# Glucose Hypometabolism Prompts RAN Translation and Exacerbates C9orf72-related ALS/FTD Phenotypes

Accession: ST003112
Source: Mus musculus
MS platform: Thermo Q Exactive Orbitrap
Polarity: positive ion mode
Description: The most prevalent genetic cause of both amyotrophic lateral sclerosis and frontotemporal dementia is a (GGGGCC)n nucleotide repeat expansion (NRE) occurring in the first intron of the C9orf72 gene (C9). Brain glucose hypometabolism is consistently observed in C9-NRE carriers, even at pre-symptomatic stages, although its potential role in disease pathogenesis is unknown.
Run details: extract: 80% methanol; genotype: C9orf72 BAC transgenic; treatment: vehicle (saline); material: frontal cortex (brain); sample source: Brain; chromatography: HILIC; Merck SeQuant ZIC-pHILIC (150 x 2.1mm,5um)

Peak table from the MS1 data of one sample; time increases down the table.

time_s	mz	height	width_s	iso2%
631	265.084	8.4e4	11	-
631	162.112	8.1e4	23	-
631	420.014	7.2e4	9	-
631	168.043	7.0e4	7	-
631	233.914	6.4e4	16	-
631	179.063	6.1e4	36	-
631	213.123	5.3e4	26	-
631	795.054	4.8e4	9	-
631	119.060	4.5e4	4	-
631	486.279	3.5e4	16	-
631	316.054	3.2e4	7	-
631	131.117	3.0e4	6	-
631	185.959	3.0e4	9	-
632	169.985	1.5e5	14	-
632	163.053	8.2e4	12	-
632	185.032	6.6e4	23	-
632	164.128	4.7e4	18	-
632	258.074	4.6e4	7	-
632	201.053	4.6e4	9	-
632	170.061	4.2e4	11	-
632	180.044	3.8e4	7	-
632	156.082	3.8e4	7	-
632	139.017	3.6e4	16	-
632	294.999	3.2e4	9	-
632	152.047	3.1e4	17	-
632	151.047	2.9e4	10	-
633	161.128	1.1e5	14	-
633	87.055	7.9e4	11	-
633	116.034	5.6e4	11	-
633	119.058	4.5e4	9	-
633	147.095	3.6e4	9	-
633	150.091	3.2e4	25	-
633	189.097	2.9e4	15	-
633	204.995	2.8e4	11	-
634	175.107	1.6e5	31	-
634	246.155	9.7e4	15	-
634	140.070	4.4e4	21	-
634	329.192	4.1e4	7	-
634	247.128	4.0e4	10	-
634	211.012	3.9e4	17	-
634	389.238	3.4e4	5	-
634	94.065	3.0e4	49	-
634	189.086	2.7e4	14	-
634	134.057	2.6e4	6	-
636	195.122	2.0e5	82	-
636	332.560	1.9e5	7	-
636	117.065	1.7e5	12	-
636	155.042	1.1e5	11	-
636	291.154	1.1e5	10	-
636	248.112	1.1e5	14	-
636	132.081	1.1e5	30	-
636	84.081	6.5e4	60	-
636	235.912	6.5e4	10	-
636	686.095	4.9e4	14	-
636	164.081	4.5e4	16	-
636	134.071	4.2e4	23	-
636	329.148	3.6e4	11	-
636	73.789	3.3e4	9	-
637	210.087	2.3e5	11	-
637	249.095	2.1e5	11	-
637	228.110	1.3e5	12	-
637	181.108	7.8e4	12	-
637	291.117	6.5e4	28	-
637	236.123	6.2e4	11	-
637	193.143	5.5e4	32	-
637	209.103	4.0e4	9	-
637	265.069	3.9e4	10	-
637	173.128	2.5e4	27	-
638	128.107	9.5e4	93	-
638	120.080	6.1e4	22	-
638	204.134	5.5e4	14	-
638	288.064	4.1e4	7	-
638	362.131	3.6e4	9	-
638	166.051	3.4e4	15	-
638	163.071	3.3e4	11	-
638	273.107	3.1e4	9	-
638	341.077	2.8e4	7	-
638	75.100	2.7e4	10	-
638	191.163	2.6e4	33	-
638	182.081	2.3e4	14	-
639	146.081	7.9e4	28	-
639	438.200	6.3e4	7	-
639	127.050	6.1e4	28	-
639	136.112	4.4e4	28	-
639	385.040	4.1e4	11	-
639	97.039	3.8e4	39	-
639	187.107	3.5e4	21	-
639	212.084	3.4e4	6	-
639	165.137	3.4e4	34	-
639	684.199	3.2e4	28	-
639	165.065	2.7e4	21	-
639	170.117	2.1e4	11	-
641	431.117	2.6e5	9	-
641	453.099	1.1e5	10	-
641	195.002	8.7e4	11	-
641	427.149	8.3e4	10	-
641	120.101	7.2e4	26	-
641	150.076	5.4e4	9	-
641	578.113	4.0e4	6	-
641	140.010	3.4e4	11	-
641	231.133	3.1e4	19	-
641	217.060	3.0e4	9	-
641	89.071	2.8e4	32	-
641	228.097	2.8e4	6	-
641	163.125	2.8e4	12	-
641	232.169	2.5e4	11	-
642	205.060	1.5e5	16	-
642	320.036	1.1e5	15	-
642	254.018	7.9e4	11	-
642	250.050	7.2e4	17	-
642	342.017	6.1e4	12	-
642	212.148	5.6e4	26	-
642	194.102	4.2e4	26	-
642	206.113	4.2e4	10	-
642	173.020	4.0e4	12	-
642	170.081	3.7e4	23	-
642	161.070	3.6e4	31	-
642	131.117	3.3e4	20	-
642	191.057	3.3e4	10	-
642	136.021	3.0e4	22	-
642	125.090	2.7e4	20	-
642	149.059	2.7e4	30	-
642	319.039	2.5e4	10	-
642	183.061	2.3e4	12	-
642	186.112	1.9e4	10	-
643	294.039	8.5e4	11	-
643	218.149	8.5e4	11	-
643	288.118	4.7e4	21	-
643	152.081	4.5e4	36	-
643	329.004	4.3e4	20	-
643	225.071	4.0e4	28	-
643	158.164	4.0e4	22	-
643	139.122	2.7e4	7	-
643	146.060	2.7e4	18	-
643	276.000	2.7e4	5	-
643	206.068	2.6e4	10	-
643	184.107	2.5e4	20	-
643	208.074	2.5e4	14	-
643	168.101	2.4e4	22	-
643	150.058	2.2e4	10	-
643	106.065	1.9e4	15	-
644	164.091	1.0e5	23	-
644	250.092	8.2e4	16	-
644	207.076	7.3e4	12	-
644	298.095	5.4e4	14	-
644	316.021	4.8e4	10	-
644	475.081	3.4e4	7	-
644	217.106	3.3e4	11	-
644	259.024	3.2e4	10	-
644	175.118	3.1e4	20	-
644	398.013	3.0e4	6	-
644	162.054	2.6e4	20	-
644	210.169	2.5e4	15	-
644	316.149	2.4e4	10	-
644	154.049	2.3e4	22	-
646	260.026	1.6e5	14	-
646	156.069	8.3e4	7	-
646	231.064	5.1e4	11	-
646	184.027	4.5e4	9	-
646	123.091	4.5e4	32	-
646	473.118	4.3e4	7	-
646	174.112	2.8e4	30	-
646	236.112	2.8e4	10	-
646	350.119	2.4e4	12	-
646	262.141	2.2e4	7	-
647	285.092	4.7e4	6	-
647	192.065	3.4e4	15	-
647	214.179	3.3e4	16	-
647	257.098	3.2e4	5	-
647	187.180	3.1e4	28	-
647	136.086	2.6e4	21	-
647	79.989	2.4e4	20	-
647	233.149	2.1e4	9	-
648	150.013	2.0e5	9	-
648	365.104	1.5e5	14	-
648	214.058	9.7e4	9	-
648	303.050	9.6e4	9	-
648	350.100	7.9e4	11	-
648	114.055	5.8e4	32	-
648	191.040	5.7e4	20	-
648	305.048	4.8e4	7	-
648	140.081	3.5e4	9	-
648	168.113	3.4e4	20	-
648	230.230	3.3e4	16	-
648	318.176	3.2e4	7	-
648	178.058	3.0e4	9	-
648	215.093	2.9e4	10	-
648	208.132	2.7e4	27	-
648	195.087	2.6e4	7	-
648	100.039	2.5e4	10	-
648	145.060	2.5e4	7	-
648	92.070	2.4e4	14	-
648	146.092	2.1e4	7	-
649	263.110	2.8e5	9	-
649	157.073	1.6e5	12	-
649	452.216	1.4e5	11	-
649	186.123	8.8e4	33	-
649	161.091	6.1e4	15	-
649	252.143	4.7e4	25	-
649	150.054	4.5e4	26	-
649	179.128	4.5e4	12	-
649	304.174	4.3e4	22	-
649	279.117	4.1e4	14	-
649	173.078	4.0e4	11	-
649	138.066	4.0e4	20	-
649	144.101	3.9e4	27	-
649	148.082	3.6e4	11	-
649	180.112	3.6e4	7	-
649	113.090	3.5e4	22	-
649	270.107	3.4e4	11	-
649	251.184	3.4e4	28	-
649	153.102	3.2e4	28	-
649	372.082	3.2e4	5	-
649	188.091	2.9e4	7	-
649	188.127	2.8e4	14	-
649	393.296	2.7e4	7	-
649	228.122	2.5e4	11	-
651	113.071	2.0e5	12	-
651	170.092	1.7e5	54	-
651	163.053	1.4e5	32	-
651	88.039	1.2e5	11	-
651	360.149	1.2e5	12	-
651	239.138	1.0e5	37	-
651	234.096	1.0e5	23	-
651	711.067	8.7e4	6	-
651	177.100	8.7e4	9	-
651	200.102	8.5e4	11	-
651	715.060	7.7e4	6	-
651	198.010	7.5e4	10	-
651	128.081	7.1e4	26	-
651	402.142	6.5e4	20	-
651	228.195	6.5e4	43	-
651	185.114	5.6e4	34	-
651	97.076	5.5e4	46	-
651	122.027	5.2e4	11	-
651	209.986	4.6e4	6	-
651	389.176	4.0e4	11	-
651	188.139	3.6e4	23	-
651	205.118	3.4e4	14	-
651	140.034	3.2e4	12	-
651	279.100	2.9e4	22	-
651	80.948	2.5e4	10	-
651	331.110	2.5e4	9	-
651	148.042	2.3e4	10	-
652	76.075	1.2e5	28	-
652	713.063	9.0e4	6	-
652	210.112	6.3e4	20	-
652	717.058	6.2e4	6	-
652	241.153	6.1e4	31	-
652	709.069	3.7e4	5	-
652	152.099	2.8e4	22	-
652	143.126	2.7e4	7	-
653	349.116	2.3e5	34	-
653	452.042	1.3e5	11	-
653	392.032	1.0e5	16	-
653	320.090	4.1e4	7	-
653	185.091	4.0e4	20	-
653	715.109	4.0e4	15	-
653	718.113	3.6e4	10	-
653	214.144	3.6e4	19	-
653	537.164	3.5e4	9	-
653	194.153	2.5e4	16	-
654	504.023	1.3e5	15	-
654	270.147	9.3e4	22	-
654	424.194	8.3e4	7	-
654	406.121	6.0e4	10	-
654	204.122	3.5e4	32	-
655	184.057	2.0e5	15	-
655	218.113	2.0e5	13	-
655	391.282	1.3e5	65	-
655	160.096	4.8e4	30	-
655	325.105	3.1e4	8	-
657	184.102	8.1e4	7	-
657	184.053	7.2e4	12	-
657	635.135	5.5e4	11	-
657	399.129	3.7e4	10	-
658	184.059	2.2e5	12	-
658	553.117	1.4e5	13	-
658	878.195	1.1e5	7	-
658	87.016	8.0e4	13	-
658	541.145	7.8e4	13	-
658	386.025	7.2e4	15	-
658	198.168	6.4e4	16	-
658	755.097	5.2e4	8	-
658	97.026	2.4e4	15	-
659	348.086	1.7e5	10	-
659	86.096	1.5e5	435	-
659	427.104	1.5e5	11	-
659	717.112	1.3e5	11	-
659	140.010	9.7e4	12	-
659	186.184	8.0e4	18	-
659	222.028	5.7e4	17	-
659	213.159	4.7e4	26	-
659	114.068	2.6e4	13	-
659	115.050	2.1e4	12	-
660	166.026	2.4e5	12	-
660	137.065	7.8e4	17	-
660	305.100	6.2e4	10	-
660	172.132	5.5e4	15	-
660	173.128	4.3e4	7	-
660	342.023	2.5e4	10	-
660	140.081	2.4e4	12	-
660	108.068	2.3e4	20	-
660	253.178	1.7e4	8	-
661	251.069	2.5e5	12	-
661	98.983	1.1e5	12	-
661	199.180	1.0e5	46	-
661	198.075	7.1e4	7	-
661	97.028	6.5e4	12	-
661	200.022	6.3e4	52	-
661	169.097	5.4e4	10	-
661	610.181	5.3e4	57	-
661	133.074	5.1e4	7	-
661	471.139	5.1e4	10	-
661	383.216	4.5e4	7	-
661	145.133	2.2e4	16	-
661	225.071	2.0e4	13	-
661	75.100	1.6e4	7	-
663	175.082	2.6e5	12	-
663	184.043	8.4e4	12	-
663	184.099	7.7e4	7	-
663	233.125	5.5e4	10	-
663	157.133	4.6e4	11	-
663	181.097	3.6e4	18	-
664	215.102	1.7e5	13	-
664	248.169	6.8e4	72	-
664	129.102	4.7e4	43	-
665	655.152	2.7e5	11	-
665	290.079	2.2e5	21	-
665	336.138	1.5e5	10	-
665	219.097	1.4e5	18	-
665	156.042	1.2e5	15	-
665	677.133	9.9e4	10	-
665	84.044	8.1e4	6	-
665	143.081	6.3e4	19	-
665	207.158	5.0e4	14	-
665	262.150	3.3e4	6	-
665	140.070	3.0e4	11	-
666	166.097	1.3e5	435	-
666	366.143	1.0e5	11	-
666	595.156	5.3e4	8	-
666	176.091	4.7e4	8	-
668	513.137	2.1e5	14	-
668	314.950	4.8e4	10	-
668	387.063	3.5e4	6	-
668	275.170	3.4e4	12	-
668	684.199	3.2e4	10	-
668	130.061	1.8e4	13	-
669	77.021	1.6e5	16	-
669	291.064	1.3e5	10	-
669	162.021	1.1e5	14	-
669	245.058	9.0e4	14	-
669	238.091	8.3e4	13	-
669	156.138	7.0e4	17	-
669	150.112	5.3e4	12	-
669	185.091	4.6e4	8	-
669	186.033	4.6e4	45	-
669	265.138	4.4e4	11	-
669	181.044	4.2e4	5	-
669	392.286	3.6e4	15	-
669	76.020	3.6e4	7	-
669	270.099	3.6e4	8	-
669	346.036	2.3e4	6	-
669	208.132	1.8e4	6	-
670	76.021	1.1e5	11	-
670	117.102	8.4e4	30	-
670	155.117	6.9e4	23	-
670	405.197	6.5e4	7	-
670	386.067	6.2e4	12	-
670	139.050	5.5e4	16	-
670	327.007	4.8e4	18	-
670	157.097	4.7e4	7	-
670	227.060	4.4e4	11	-
670	639.150	4.0e4	8	-
670	678.135	3.2e4	8	-
670	224.185	2.9e4	11	-
670	191.163	2.6e4	8	-
670	471.180	1.8e4	6	-
670	164.070	1.6e4	10	-
671	168.065	5.1e4	15	-
671	326.106	5.0e4	8	-
671	142.032	4.7e4	12	-
671	335.062	4.3e4	13	-
671	257.148	4.1e4	39	-
671	653.121	3.5e4	8	-
671	113.090	3.4e4	16	-
671	233.914	3.1e4	7	-
671	131.117	1.9e4	10	-
672	206.151	9.3e4	8	-
672	659.137	6.7e4	7	-
672	216.160	3.6e4	6	-
672	122.081	3.2e4	10	-
672	150.091	1.8e4	11	-
672	174.112	1.6e4	8	-
672	172.096	1.6e4	11	-
674	89.059	9.2e4	56	-
674	146.165	5.7e4	11	-
674	115.063	4.0e4	7	-
674	493.089	3.6e4	10	-
675	140.107	1.4e5	470	-
